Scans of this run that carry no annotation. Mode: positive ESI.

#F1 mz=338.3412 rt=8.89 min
100.080;53.91
113.095;54.69
121.101;39.06
144.138;67.19
182.042;41.41
182.147;59.38
185.107;82.81
193.092;100.00
203.104;48.44
224.130;57.81
319.300;54.69
338.344;66.41

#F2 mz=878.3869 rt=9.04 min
120.964;12.74
145.994;11.06
164.011;43.02
237.233;12.98
372.943;11.66
413.216;12.62
547.463;32.57
548.431;11.78
569.451;40.14
667.426;38.57
668.433;54.69
710.467;100.00
711.498;12.87
712.481;18.03

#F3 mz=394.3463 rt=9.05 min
134.097;32.91
134.132;4.47
135.103;8.44
149.025;6.33
150.105;5.82
201.084;6.92
205.115;6.67
250.158;4.47
252.175;4.56
322.248;25.39
323.260;14.01
333.098;5.40
377.152;5.06
394.352;100.00

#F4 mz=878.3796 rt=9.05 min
120.967;33.98
164.010;100.00
233.180;11.37
547.470;12.84
548.472;18.46
569.454;28.12
570.456;10.76
667.425;58.45
668.444;17.97
669.446;14.43
706.438;11.13
710.473;90.82
710.532;12.10
711.477;52.59

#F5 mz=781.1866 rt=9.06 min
281.050;8.56
285.014;9.59
286.003;9.59
299.030;8.50
299.061;13.09
300.071;8.98
301.062;17.54
343.023;11.98
355.073;12.10
356.078;10.14
358.066;10.21
359.025;8.86
373.098;16.26
781.187;100.00

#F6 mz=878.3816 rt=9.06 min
120.966;34.20
164.009;67.19
360.234;13.40
413.201;30.98
452.991;15.71
459.077;13.71
547.455;33.89
549.468;16.17
569.456;74.56
667.443;85.84
710.472;100.00
711.467;18.49
733.461;18.96
833.454;12.94

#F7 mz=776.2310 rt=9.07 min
149.044;15.36
223.064;31.71
267.006;20.90
281.051;31.42
285.010;32.42
299.065;45.07
355.070;100.00
356.071;26.17
357.062;11.08
359.031;36.65
361.022;11.28
371.101;19.38
429.089;11.63
430.088;15.21

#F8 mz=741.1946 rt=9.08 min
147.066;14.17
149.045;36.79
167.057;29.25
225.041;28.98
239.096;24.98
281.051;27.59
299.062;100.00
300.055;13.21
341.020;26.25
344.976;14.01
355.065;13.10
359.027;16.80
360.027;9.89
416.033;14.33

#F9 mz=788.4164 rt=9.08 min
109.103;9.71
121.104;9.27
188.907;12.39
191.178;12.61
205.194;11.16
237.221;13.39
368.760;14.73
413.201;11.61
442.146;9.15
547.469;100.00
548.478;34.59
732.437;15.06
785.188;37.94
785.503;13.17

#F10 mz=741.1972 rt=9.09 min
149.045;24.30
167.054;32.64
221.086;26.12
225.050;23.46
239.092;26.00
281.052;62.50
299.063;100.00
300.061;30.71
344.977;26.12
355.070;18.02
359.022;17.05
360.022;17.77
415.035;18.62
417.032;20.31

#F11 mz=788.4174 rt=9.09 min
135.102;9.91
135.120;11.18
195.002;16.08
203.069;10.65
267.237;9.69
397.098;11.40
400.985;9.48
459.298;10.33
547.470;100.00
548.473;43.65
650.323;9.69
729.391;11.82
732.468;13.32
784.183;10.44

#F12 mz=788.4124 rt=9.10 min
121.087;13.35
167.146;14.36
208.923;17.98
237.219;22.60
265.259;16.98
321.147;15.10
370.961;14.36
547.471;100.00
548.483;29.96
617.414;14.86
749.373;13.23
785.530;27.59
786.012;22.22
786.501;21.47

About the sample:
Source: Vibrio mediterranei
Mass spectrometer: maXis
Study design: Oculina patagonica corals and the pathogens Vibrio mediterranei and Vibrio coralliilyticus were studied alone and together, in petri-dish cultures and in coral experiments at 20 and 28 °C. Corals were uninfected, infected, or exposed to vibrios enclosed in dialysis membranes. The aim was to see how Vibrio competition changes coral metabolomes.
Treatment: monoculture
Method: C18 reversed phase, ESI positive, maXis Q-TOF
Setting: 20 °C
Material: bacterial culture
Data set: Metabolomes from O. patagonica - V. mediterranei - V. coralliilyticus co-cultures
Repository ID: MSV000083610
